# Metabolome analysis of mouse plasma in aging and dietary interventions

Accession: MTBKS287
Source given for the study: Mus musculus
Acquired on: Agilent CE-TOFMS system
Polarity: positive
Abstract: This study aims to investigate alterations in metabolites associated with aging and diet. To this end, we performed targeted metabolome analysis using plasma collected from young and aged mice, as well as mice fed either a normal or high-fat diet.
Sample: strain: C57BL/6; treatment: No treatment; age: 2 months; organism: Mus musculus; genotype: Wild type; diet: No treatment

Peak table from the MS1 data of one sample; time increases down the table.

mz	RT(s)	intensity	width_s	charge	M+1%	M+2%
135.023	2179	3.3e3	6	-	-	-
487.366	2180	2.8e3	9	-	-	-
385.298	2181	2.3e3	13	-	-	-
100.076	2181	2.3e3	74	-	-	-
311.254	2182	4.9e3	18	-	-	-
67.257	2183	2.6e3	9	-	-	-
66.418	2185	5.6e3	10	-	-	-
66.230	2185	7.8e3	11	-	-	-
107.072	2185	3.7e3	5	-	-	-
68.076	2185	2.7e3	7	-	-	-
385.291	2186	2.4e3	4	-	-	-
183.211	2186	2.4e3	37	-	-	-
114.025	2187	6.5e3	18	-	-	-
151.089	2187	3.7e3	11	-	-	-
187.037	2187	5.8e3	23	-	-	-
293.072	2188	1.2e4	13	1	22	-
265.026	2188	7.7e3	15	-	-	-
235.069	2188	6.7e3	16	1	23	-
207.033	2188	6.0e3	19	-	-	-
135.013	2188	4.5e3	5	-	-	-
128.997	2188	2.9e3	15	-	-	-
251.040	2189	5.7e3	9	-	-	-
63.045	2189	5.1e3	18	-	-	-
249.050	2189	4.1e3	18	-	-	-
192.052	2189	3.9e3	15	-	-	-
156.037	2189	3.0e3	19	-	-	-
131.032	2189	2.8e3	19	-	-	-
311.063	2189	2.7e3	13	-	-	-
219.021	2189	2.2e3	11	-	-	-
297.080	2189	2.2e3	10	-	-	-
181.062	2189	8.4e3	3	-	-	-
66.483	2189	5.4e3	6	-	-	-
237.052	2189	4.4e3	9	-	-	-
87.082	2189	2.8e3	32	-	-	-
177.058	2189	2.8e3	16	-	-	-
249.088	2190	4.0e3	19	-	-	-
225.040	2191	6.1e3	17	-	-	-
109.051	2191	3.1e3	21	-	-	-
123.067	2191	2.6e3	18	-	-	-
296.075	2191	2.3e3	10	-	-	-
310.237	2191	2.3e3	39	-	-	-
203.054	2191	6.8e3	13	-	-	-
223.041	2191	5.1e3	16	-	-	-
108.066	2191	4.9e3	17	-	-	-
205.031	2192	1.1e4	12	-	-	-
251.047	2192	4.9e3	7	-	-	-
66.738	2192	3.8e3	6	-	-	-
77.062	2192	2.8e3	31	-	-	-
199.065	2192	2.5e3	7	-	-	-
267.234	2192	2.4e3	32	-	-	-
107.069	2193	3.7e3	28	-	-	-
199.071	2193	2.6e3	32	-	-	-
65.944	2194	9.5e3	7	-	-	-
66.987	2195	3.0e3	4	-	-	-
177.053	2195	2.6e3	5	-	-	-
385.291	2195	2.3e3	9	-	-	-
66.333	2196	6.3e3	7	-	-	-
66.813	2196	3.6e3	8	-	-	-
87.084	2196	2.3e3	11	-	-	-
191.039	2197	1.1e4	23	-	-	-
207.025	2197	7.2e3	5	-	-	-
174.993	2197	6.4e3	17	-	-	-
135.002	2197	4.7e3	7	-	-	-
177.022	2197	2.8e3	19	-	-	-
219.021	2197	2.5e3	5	-	-	-
66.024	2197	8.7e3	7	-	-	-
66.582	2197	4.5e3	7	-	-	-
66.625	2197	4.3e3	7	-	-	-
66.756	2197	3.7e3	5	-	-	-
67.238	2197	2.7e3	11	-	-	-
67.025	2198	3.2e3	8	-	-	-
211.041	2198	2.7e3	7	-	-	-
68.020	2199	4.3e3	37	-	-	-
66.775	2200	4.0e3	4	-	-	-
107.073	2200	3.7e3	7	-	-	-
66.851	2201	3.5e3	7	-	-	-
413.323	2201	4.0e3	76	-	-	-
97.202	2202	2.3e3	22	-	-	-
67.465	2202	2.3e3	7	-	-	-
65.954	2204	9.0e3	5	-	-	-
64.019	2204	2.5e3	27	-	-	-
66.794	2205	3.5e3	3	-	-	-
125.039	2205	2.7e3	21	-	-	-
195.034	2205	2.4e3	13	-	-	-
67.016	2205	3.1e3	6	-	-	-
129.029	2206	1.2e4	11	-	-	-
311.254	2206	4.8e3	66	-	-	-
487.365	2206	2.9e3	7	-	-	-
117.010	2206	2.3e3	9	-	-	-
64.858	2206	2.3e3	5	-	-	-
161.054	2207	5.1e3	20	-	-	-
66.888	2207	3.3e3	7	-	-	-
297.245	2207	3.1e3	81	-	-	-
177.013	2208	2.4e3	9	-	-	-
64.975	2209	2.5e3	3	-	-	-
385.290	2209	2.4e3	8	-	-	-
66.029	2211	8.4e3	5	-	-	-
75.052	2211	4.1e3	19	-	-	-
66.907	2211	3.4e3	5	-	-	-
64.998	2211	2.6e3	5	-	-	-
83.149	2211	2.5e3	8	-	-	-
68.997	2212	5.6e3	20	-	-	-
107.072	2213	3.4e3	54	-	-	-
66.253	2214	7.5e3	7	-	-	-
87.082	2214	2.7e3	19	-	-	-
67.408	2214	2.3e3	7	-	-	-
116.986	2215	5.0e3	11	-	-	-
117.010	2215	2.7e3	9	-	-	-
195.029	2215	2.6e3	27	-	-	-
101.009	2217	2.5e3	25	-	-	-
177.012	2217	2.4e3	12	-	-	-
67.474	2218	2.2e3	7	-	-	-
64.979	2219	2.8e3	5	-	-	-
449.288	2219	2.7e3	25	1	35	-
68.999	2220	5.1e3	17	-	-	-
137.037	2221	2.4e3	19	-	-	-
66.836	2221	3.6e3	7	-	-	-
66.024	2222	8.2e3	5	-	-	-
183.210	2223	2.2e3	3	-	-	-
413.323	2223	3.8e3	37	-	-	-
195.033	2223	2.4e3	7	-	-	-
116.997	2224	4.5e3	13	-	-	-
101.013	2224	2.4e3	9	-	-	-
135.024	2225	3.4e3	5	-	-	-
297.238	2225	2.7e3	6	-	-	-
67.417	2225	2.3e3	7	-	-	-
66.554	2225	4.7e3	5	-	-	-
66.333	2226	6.3e3	6	-	-	-
66.465	2226	5.4e3	7	-	-	-
182.037	2226	2.6e3	6	-	-	-
67.025	2227	3.1e3	7	-	-	-
182.032	2227	2.8e3	7	-	-	-
66.615	2227	4.8e3	7	-	-	-
66.728	2228	4.0e3	7	-	-	-
251.073	2228	2.6e3	18	-	-	-
65.836	2229	1.2e4	5	-	-	-
93.085	2229	7.0e3	5	-	-	-
161.058	2229	4.9e3	7	-	-	-
385.290	2229	2.4e3	9	-	-	-
66.253	2229	7.4e3	5	-	-	-
69.056	2230	7.7e3	241	-	-	-
75.046	2230	3.6e3	15	-	-	-
183.215	2230	2.4e3	9	-	-	-
51.105	2230	2.3e3	20	-	-	-
151.094	2231	4.7e3	77	-	-	-
66.695	2232	4.1e3	6	-	-	-
487.358	2233	2.8e3	3	-	-	-
66.550	2233	4.8e3	3	-	-	-
67.186	2233	3.2e3	7	-	-	-
101.009	2233	2.6e3	9	-	-	-
163.002	2234	4.8e3	20	-	-	-
219.054	2234	4.8e3	287	-	-	-
93.024	2235	6.4e3	61	-	-	-
137.032	2235	3.1e3	154	-	-	-
177.012	2235	2.5e3	7	-	-	-
487.364	2235	2.9e3	9	-	-	-
83.149	2235	2.4e3	32	-	-	-
68.020	2236	4.1e3	21	-	-	-
182.038	2236	2.4e3	7	-	-	-
161.054	2237	4.4e3	7	-	-	-
64.932	2237	2.2e3	5	-	-	-
66.756	2239	4.1e3	5	-	-	-
101.009	2239	2.6e3	5	-	-	-
67.030	2239	3.0e3	5	-	-	-
125.035	2239	3.0e3	21	-	-	-
67.484	2239	2.3e3	5	-	-	-
251.080	2239	2.2e3	15	-	-	-
66.653	2240	4.1e3	5	-	-	-
66.870	2240	3.5e3	6	-	-	-
67.531	2240	2.2e3	5	-	-	-
66.516	2241	5.2e3	5	-	-	-
161.058	2241	5.1e3	4	-	-	-
311.260	2242	4.2e3	13	-	-	-
443.342	2243	3.8e3	7	-	-	-
195.028	2243	2.6e3	20	-	-	-
68.076	2244	2.6e3	6	-	-	-
177.012	2244	2.4e3	3	-	-	-
129.033	2245	1.3e4	87	-	-	-
487.366	2246	3.0e3	7	-	-	-
66.785	2247	3.7e3	5	-	-	-
182.032	2247	3.0e3	19	-	-	-
457.289	2247	3.0e3	13	-	-	-
457.344	2247	3.4e3	15	-	-	-
84.962	2247	2.9e3	137	-	-	-
64.018	2247	2.4e3	26	-	-	-
66.818	2248	3.7e3	5	-	-	-
67.276	2248	2.7e3	7	-	-	-
297.238	2248	2.3e3	7	-	-	-
75.046	2249	3.4e3	4	-	-	-
65.874	2250	1.1e4	4	-	-	-
64.756	2250	2.3e3	7	-	-	-
66.343	2251	6.5e3	6	-	-	-
97.202	2251	2.8e3	5	-	-	-
251.073	2251	2.5e3	9	-	-	-
355.287	2251	5.5e3	5	-	-	-
385.298	2253	2.4e3	16	-	-	-
93.085	2254	6.1e3	7	-	-	-
66.705	2254	4.2e3	7	-	-	-
66.568	2255	4.9e3	11	-	-	-
101.012	2255	3.0e3	9	-	-	-
413.330	2256	3.2e3	7	-	-	-
66.954	2257	3.3e3	5	-	-	-
487.358	2257	2.9e3	25	-	-	-
93.023	2258	6.2e3	15	-	-	-
68.018	2259	4.2e3	17	-	-	-
162.996	2259	3.7e3	4	-	-	-
67.503	2259	2.2e3	8	-	-	-
101.009	2260	3.0e3	65	-	-	-
182.033	2260	2.7e3	4	-	-	-
75.045	2260	2.7e3	8	-	-	-
66.465	2261	5.2e3	7	-	-	-
297.239	2261	2.5e3	3	-	-	-
66.728	2261	4.0e3	4	-	-	-
129.029	2263	1.2e4	10	-	-	-
66.347	2263	6.6e3	5	-	-	-
195.033	2263	2.4e3	9	-	-	-
66.785	2263	3.6e3	5	-	-	-
182.038	2264	2.5e3	3	-	-	-
97.172	2265	5.4e3	120	-	-	-
97.213	2265	3.5e3	5	-	-	-
197.229	2266	2.4e3	103	-	-	-
311.260	2267	4.4e3	9	-	-	-
107.069	2267	3.4e3	7	-	-	-
87.082	2267	2.5e3	49	-	-	-
66.296	2268	7.0e3	8	-	-	-
66.789	2268	3.8e3	3	-	-	-
117.010	2268	3.0e3	8	-	-	-
75.049	2268	2.9e3	7	-	-	-
157.016	2269	2.4e3	9	-	-	-
66.672	2270	4.4e3	4	-	-	-
66.822	2270	3.5e3	4	-	-	-
182.038	2270	2.6e3	4	-	-	-
195.034	2270	2.5e3	6	-	-	-
135.028	2271	4.9e3	281	-	-	-
413.323	2271	3.6e3	35	-	-	-
165.008	2271	3.0e3	41	-	-	-
67.380	2271	2.6e3	8	-	-	-
385.290	2271	2.4e3	13	-	-	-
93.019	2271	6.3e3	9	-	-	-
493.315	2271	2.3e3	21	-	-	-
195.028	2272	2.4e3	6	-	-	-
75.045	2273	3.0e3	8	-	-	-
129.029	2275	1.3e4	10	-	-	-
107.072	2275	3.4e3	14	-	-	-
68.076	2276	2.5e3	7	-	-	-
67.399	2276	2.3e3	6	-	-	-
355.281	2277	6.5e3	117	-	-	-
129.033	2277	1.3e4	5	-	-	-
66.230	2277	8.0e3	5	-	-	-
67.569	2277	2.2e3	5	-	-	-
66.681	2278	4.1e3	5	-	-	-
67.002	2278	3.3e3	9	-	-	-
65.822	2279	1.1e4	8	-	-	-
68.998	2279	5.7e3	127	-	-	-
116.986	2279	4.6e3	7	-	-	-
93.019	2279	6.1e3	13	-	-	-
68.021	2280	4.4e3	14	-	-	-
93.023	2281	6.3e3	9	-	-	-
161.054	2281	5.2e3	7	-	-	-
267.228	2281	2.3e3	4	-	-	-
51.106	2281	2.3e3	19	-	-	-
117.010	2281	2.9e3	7	-	-	-
64.018	2283	2.6e3	11	-	-	-
182.033	2283	2.6e3	5	-	-	-
64.932	2283	2.3e3	6	-	-	-
107.069	2284	3.4e3	9	-	-	-
66.314	2285	7.2e3	10	-	-	-
83.149	2285	2.4e3	25	-	-	-
311.254	2286	4.7e3	21	-	-	-
67.318	2286	2.7e3	4	-	-	-
267.234	2286	2.2e3	11	-	-	-
66.160	2287	1.3e4	7	-	-	-
97.202	2287	2.4e3	9	-	-	-
67.370	2287	2.4e3	5	-	-	-
195.028	2288	2.7e3	19	-	-	-
251.073	2288	2.4e3	4	-	-	-
182.038	2289	2.5e3	15	-	-	-
182.032	2289	2.6e3	7	-	-	-
297.238	2291	2.4e3	7	-	-	-
65.991	2293	8.7e3	7	-	-	-
66.879	2293	3.4e3	7	-	-	-
165.015	2295	2.4e3	9	-	-	-
165.008	2295	2.7e3	23	-	-	-
87.081	2297	2.5e3	34	-	-	-
67.521	2297	2.2e3	6	-	-	-
125.039	2297	2.6e3	47	-	-	-
66.954	2298	3.4e3	5	-	-	-
183.215	2298	2.2e3	6	-	-	-
66.983	2299	3.1e3	5	-	-	-
163.007	2299	3.7e3	7	-	-	-
66.015	2300	8.6e3	5	-	-	-
75.046	2300	3.0e3	37	-	-	-
84.077	2300	2.3e3	219	-	-	-
64.019	2301	2.7e3	5	-	-	-
67.512	2301	2.2e3	5	-	-	-
413.323	2303	3.2e3	11	-	-	-
87.084	2303	2.4e3	7	-	-	-
67.171	2305	3.5e3	9	-	-	-
251.080	2305	2.4e3	13	-	-	-
66.615	2305	4.6e3	5	-	-	-
68.020	2306	3.9e3	7	-	-	-
107.068	2306	3.3e3	5	-	-	-
67.275	2306	2.8e3	7	-	-	-
97.172	2307	5.1e3	23	-	-	-
67.021	2307	3.3e3	7	-	-	-
83.149	2307	2.7e3	48	-	-	-
125.039	2307	2.5e3	7	-	-	-
64.942	2307	2.3e3	7	-	-	-
64.023	2309	2.3e3	9	-	-	-
385.290	2309	2.2e3	3	-	-	-
65.902	2310	9.9e3	7	-	-	-
163.001	2310	3.3e3	15	-	-	-
130.051	2310	3.2e3	15	-	-	-
65.874	2311	1.1e4	7	-	-	-
116.997	2311	4.7e3	5	-	-	-
311.254	2311	4.5e3	24	-	-	-
195.028	2311	2.4e3	20	-	-	-
75.048	2312	3.1e3	8	-	-	-
101.014	2312	2.6e3	10	-	-	-
487.365	2313	2.9e3	6	-	-	-
66.324	2313	6.9e3	5	-	-	-
125.043	2313	2.4e3	11	-	-	-
129.029	2314	1.2e4	8	-	-	-
66.230	2314	8.2e3	9	-	-	-
183.215	2315	2.2e3	4	-	-	-
297.238	2316	2.6e3	8	-	-	-
125.039	2317	2.5e3	19	-	-	-
151.094	2318	4.8e3	71	-	-	-
413.323	2318	3.5e3	30	-	-	-
385.297	2318	2.5e3	17	-	-	-
251.073	2320	2.5e3	15	-	-	-
97.212	2320	2.3e3	6	-	-	-
66.917	2321	3.2e3	11	-	-	-
64.980	2321	2.8e3	6	-	-	-
165.008	2321	2.8e3	21	-	-	-
116.996	2322	4.9e3	11	-	-	-
68.021	2322	3.9e3	7	-	-	-
162.996	2322	3.8e3	9	-	-	-
64.018	2322	2.7e3	21	-	-	-
182.038	2322	2.5e3	3	-	-	-
67.219	2323	2.9e3	7	-	-	-
107.072	2324	3.3e3	16	-	-	-
87.084	2325	2.5e3	10	-	-	-
66.390	2325	5.8e3	8	-	-	-
66.352	2327	6.2e3	5	-	-	-
65.921	2328	9.6e3	7	-	-	-
355.280	2328	5.6e3	11	-	-	-
55.037	2329	1.1e4	5	-	-	-
66.206	2329	9.5e3	7	-	-	-
66.024	2329	8.8e3	8	-	-	-
66.160	2330	1.3e4	5	-	-	-
129.029	2330	1.2e4	5	-	-	-
67.238	2330	2.7e3	4	-	-	-
165.015	2331	2.7e3	9	-	-	-
163.001	2331	3.4e3	7	-	-	-
101.009	2331	2.9e3	19	-	-	-
182.037	2331	2.6e3	7	-	-	-
67.398	2331	2.4e3	6	-	-	-
116.996	2332	5.2e3	8	-	-	-
251.066	2332	2.5e3	12	-	-	-
487.358	2333	2.7e3	32	-	-	-
297.245	2333	2.5e3	29	-	-	-
183.211	2333	2.4e3	15	-	-	-
64.016	2333	2.3e3	5	-	-	-
251.018	2333	3.4e3	17	-	-	-
233.006	2335	5.3e3	19	-	-	-
331.030	2335	3.8e3	16	-	-	-
66.014	2335	8.4e3	5	-	-	-
313.015	2335	4.3e3	15	-	-	-
162.996	2335	3.8e3	5	-	-	-
87.081	2335	2.9e3	13	-	-	-
66.160	2336	1.3e4	7	-	-	-
66.488	2336	5.2e3	7	-	-	-
355.287	2337	4.9e3	5	-	-	-
107.072	2337	3.3e3	7	-	-	-
68.017	2338	3.9e3	13	-	-	-
487.365	2338	2.9e3	3	-	-	-
67.247	2338	2.7e3	10	-	-	-
75.046	2338	2.6e3	65	-	-	-
67.002	2339	3.1e3	8	-	-	-
66.907	2340	3.3e3	7	-	-	-
182.038	2340	2.4e3	4	-	-	-
413.330	2341	3.2e3	4	-	-	-
66.168	2341	1.3e4	5	-	-	-
487.359	2341	2.8e3	3	1	35	-
297.238	2341	2.4e3	12	-	-	-
116.996	2342	4.1e3	13	-	-	-
66.775	2342	3.7e3	5	-	-	-
129.033	2343	1.1e4	8	-	-	-
64.021	2343	2.7e3	25	-	-	-
183.215	2343	2.3e3	8	-	-	-
66.206	2345	1.2e4	7	-	-	-
413.323	2345	3.5e3	15	-	-	-
66.230	2346	7.9e3	5	-	-	-
107.072	2346	3.6e3	7	-	-	-
385.297	2347	2.5e3	15	-	-	-
251.073	2347	2.4e3	12	-	-	-
66.160	2348	1.3e4	7	-	-	-
165.008	2348	2.5e3	15	-	-	-
65.996	2349	8.4e3	6	-	-	-
